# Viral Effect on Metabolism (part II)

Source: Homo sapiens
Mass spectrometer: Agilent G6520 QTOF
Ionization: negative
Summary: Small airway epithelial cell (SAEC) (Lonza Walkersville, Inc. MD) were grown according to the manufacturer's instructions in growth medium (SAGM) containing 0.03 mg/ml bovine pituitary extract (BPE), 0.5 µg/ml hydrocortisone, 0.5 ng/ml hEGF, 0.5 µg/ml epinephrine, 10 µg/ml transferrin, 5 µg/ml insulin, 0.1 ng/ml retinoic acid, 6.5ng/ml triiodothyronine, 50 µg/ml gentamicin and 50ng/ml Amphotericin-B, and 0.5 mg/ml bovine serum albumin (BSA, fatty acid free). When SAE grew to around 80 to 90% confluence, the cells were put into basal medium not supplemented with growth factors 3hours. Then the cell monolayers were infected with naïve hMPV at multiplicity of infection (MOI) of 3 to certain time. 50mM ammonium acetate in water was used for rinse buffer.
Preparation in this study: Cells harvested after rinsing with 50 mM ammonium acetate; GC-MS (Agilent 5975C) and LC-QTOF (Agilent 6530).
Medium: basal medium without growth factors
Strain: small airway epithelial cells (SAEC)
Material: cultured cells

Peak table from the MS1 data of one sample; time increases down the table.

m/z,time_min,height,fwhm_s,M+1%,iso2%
637.365,27.30,1.8e3,6,-,-
650.414,27.30,1.6e3,8,-,-
665.346,27.30,1.2e3,20,-,-
549.291,27.30,1.2e3,30,-,-
157.088,27.31,1.2e3,81,-,-
367.360,27.31,1.2e3,15,-,-
138.940,27.33,1.7e3,52,-,-
566.316,27.33,1.6e3,10,-,-
442.275,27.33,1.2e3,10,-,-
145.037,27.35,1.6e3,10,-,-
515.293,27.35,1.5e3,18,-,-
405.226,27.35,1.4e3,32,-,-
366.156,27.35,1.2e3,10,-,-
446.277,27.36,2.4e3,18,-,-
255.021,27.36,2.2e3,80,-,-
465.294,27.36,1.5e3,22,-,-
540.308,27.36,1.4e3,72,-,-
555.311,27.36,1.4e3,13,-,-
389.263,27.36,1.2e3,6,-,-
623.359,27.36,1.1e3,10,-,-
445.285,27.38,2.0e3,11,-,-
234.927,27.38,1.3e3,48,-,-
451.307,27.38,1.2e3,10,-,-
352.095,27.40,1.8e3,34,-,-
409.196,27.40,1.4e3,25,-,-
405.232,27.40,1.2e3,24,-,-
650.420,27.41,1.5e3,19,-,-
601.350,27.41,1.5e3,42,-,-
377.194,27.43,1.6e3,31,-,-
511.299,27.43,1.3e3,8,-,-
263.105,27.45,2.3e3,15,-,-
633.397,27.45,1.3e3,8,-,-
145.034,27.46,1.7e3,94,-,-
132.014,27.46,1.6e3,293,-,-
611.344,27.46,1.3e3,11,-,-
178.986,27.48,2.2e3,165,-,-
470.255,27.48,1.6e3,54,-,-
287.102,27.48,1.5e3,52,-,-
589.357,27.48,1.2e3,33,-,-
488.283,27.50,1.6e3,11,-,-
272.035,27.50,1.6e3,65,-,-
478.311,27.50,1.2e3,7,-,-
349.198,27.50,1.2e3,14,-,-
584.337,27.51,1.4e3,55,-,-
307.012,27.53,1.8e3,15,-,-
574.312,27.53,1.5e3,72,-,-
566.316,27.53,1.4e3,40,-,-
503.285,27.53,1.4e3,11,-,-
254.140,27.53,1.3e3,30,-,-
168.967,27.53,1.2e3,59,-,-
490.292,27.55,1.6e3,7,-,-
377.191,27.56,1.6e3,6,-,-
502.251,27.56,1.2e3,17,-,-
263.043,27.58,2.2e3,24,-,-
295.069,27.60,1.3e3,28,-,-
462.280,27.61,2.4e3,12,-,-
457.291,27.61,1.6e3,27,-,-
515.287,27.61,1.2e3,13,-,-
315.246,27.61,1.2e3,41,-,-
289.121,27.63,1.8e3,42,-,-
472.259,27.63,1.3e3,10,-,-
590.341,27.63,1.2e3,6,-,-
491.293,27.65,1.3e3,18,-,-
460.300,27.66,2.0e3,13,-,-
145.036,27.66,1.4e3,11,-,-
444.261,27.66,1.2e3,11,-,-
514.297,27.68,1.4e3,9,-,-
409.280,27.68,1.3e3,10,-,-
267.037,27.68,1.2e3,37,-,-
191.023,27.70,2.5e3,104,-,-
446.277,27.70,2.3e3,26,-,-
307.015,27.70,2.1e3,17,-,-
263.106,27.70,2.0e3,9,-,-
423.273,27.70,1.6e3,5,-,-
372.110,27.70,1.3e3,10,-,-
295.181,27.70,1.2e3,13,-,-
699.424,27.71,1.2e3,24,-,-
195.038,27.73,2.3e3,73,-,-
445.285,27.73,1.8e3,6,-,-
420.250,27.73,1.7e3,7,-,-
621.354,27.73,1.5e3,52,-,-
217.107,27.73,1.2e3,7,-,-
297.153,27.75,1.4e3,31,-,-
423.281,27.75,1.3e3,7,-,-
269.246,27.75,1.3e3,12,-,-
619.337,27.75,1.2e3,15,-,-
297.030,27.75,1.2e3,7,-,-
406.249,27.76,1.7e3,30,-,-
783.441,27.76,1.2e3,44,-,-
625.392,27.78,1.8e3,88,-,-
366.127,27.78,1.4e3,8,-,-
325.188,27.80,1.6e3,47,-,-
513.290,27.80,1.2e3,13,-,-
419.257,27.81,1.6e3,12,-,-
773.466,27.81,1.6e3,135,-,-
268.156,27.81,1.4e3,17,-,-
497.280,27.81,1.3e3,30,-,-
462.283,27.83,2.1e3,66,-,-
277.059,27.83,2.0e3,47,-,-
460.305,27.85,2.1e3,9,-,-
178.048,27.86,1.3e3,19,-,-
446.271,27.88,2.1e3,22,-,-
445.277,27.88,1.7e3,13,-,-
287.222,27.88,1.5e3,22,-,-
173.079,27.88,1.4e3,119,-,-
372.112,27.88,1.3e3,70,-,-
313.990,27.88,1.3e3,64,-,-
428.263,27.88,1.2e3,15,-,-
633.384,27.90,1.2e3,4,-,-
650.420,27.93,1.3e3,26,-,-
235.107,27.95,1.2e3,6,-,-
263.041,27.96,2.4e3,9,-,-
315.254,27.96,1.3e3,10,-,-
366.110,27.98,1.6e3,23,-,-
309.083,27.98,1.4e3,23,-,-
457.291,27.98,1.4e3,64,-,-
270.940,27.98,1.2e3,44,-,-
694.956,28.00,1.7e3,256,-,-
443.092,28.00,1.5e3,72,-,-
377.197,28.00,1.3e3,11,-,-
444.977,28.00,1.2e3,8,-,-
563.348,28.00,1.2e3,17,-,-
157.033,28.01,1.6e3,269,-,-
194.058,28.03,1.9e3,63,-,-
235.111,28.03,1.5e3,22,-,-
429.270,28.03,1.5e3,8,-,-
464.284,28.03,1.1e3,9,-,-
263.045,28.05,2.4e3,14,-,-
263.105,28.05,2.2e3,93,-,-
590.347,28.06,1.5e3,36,-,-
488.280,28.06,1.2e3,16,-,-
503.295,28.06,1.1e3,15,-,-
145.036,28.08,1.3e3,8,-,-
444.262,28.08,1.3e3,62,-,-
287.221,28.10,1.3e3,10,-,-
460.303,28.11,2.0e3,22,-,-
420.248,28.11,1.5e3,25,-,-
497.273,28.11,1.3e3,10,-,-
491.294,28.11,1.3e3,34,-,-
325.185,28.13,1.8e3,15,-,-
430.254,28.13,1.3e3,8,-,-
138.940,28.16,1.4e3,132,-,-
441.107,28.16,1.4e3,36,-,-
178.050,28.16,1.2e3,7,-,-
419.251,28.18,1.3e3,14,-,-
397.138,28.21,2.2e3,100,34,-
470.253,28.21,1.2e3,66,-,-
365.231,28.23,2.3e3,7,-,-
287.101,28.23,1.7e3,114,-,-
446.276,28.25,2.1e3,31,-,-
325.188,28.25,1.5e3,8,-,-
350.112,28.25,1.3e3,32,-,-
327.017,28.26,2.4e3,68,-,-
254.074,28.26,1.7e3,148,-,-
277.059,28.26,1.6e3,25,-,-
341.030,28.26,1.6e3,69,-,-
406.246,28.26,1.3e3,52,-,-
593.340,28.26,1.2e3,66,-,-
248.051,28.28,1.5e3,34,-,-
194.985,28.28,1.5e3,71,-,-
364.238,28.28,1.4e3,34,-,-
490.302,28.28,1.3e3,15,-,-
377.194,28.30,1.4e3,25,-,-
143.109,28.33,2.4e3,101,-,-
365.236,28.33,2.1e3,40,-,-
489.299,28.33,2.1e3,34,-,-
137.938,28.33,1.2e3,37,-,-
301.232,28.33,1.1e3,26,-,-
420.256,28.35,1.5e3,9,-,-
272.034,28.36,1.3e3,65,-,-
366.109,28.38,1.6e3,8,-,-
208.936,28.38,1.4e3,135,-,-
326.024,28.38,1.3e3,42,-,-
315.253,28.40,1.2e3,17,-,-
366.151,28.41,1.2e3,6,-,-
439.112,28.45,1.2e3,31,-,-
663.360,28.45,1.1e3,38,-,-
255.023,28.46,2.0e3,73,-,-
388.134,28.46,1.5e3,16,-,-
415.267,28.46,1.4e3,7,-,-
309.085,28.46,1.4e3,18,-,-
445.280,28.48,1.6e3,37,-,-
460.294,28.48,1.3e3,15,-,-
450.308,28.50,1.3e3,8,-,-
325.185,28.51,2.3e3,92,-,-
445.274,28.51,1.6e3,10,-,-
430.248,28.53,1.4e3,18,-,-
490.307,28.55,1.4e3,7,-,-
306.151,28.55,1.3e3,32,-,-
352.857,28.55,1.3e3,131,-,-
491.300,28.55,1.2e3,16,-,-
215.038,28.56,1.5e3,54,-,-
235.107,28.56,1.4e3,22,-,-
450.298,28.56,1.3e3,7,-,-
429.269,28.56,1.2e3,34,-,-
415.260,28.58,1.3e3,12,-,-
345.003,28.60,2.5e3,16,-,-
267.147,28.60,2.4e3,22,-,-
352.093,28.60,2.1e3,131,-,-
341.033,28.60,1.7e3,7,-,-
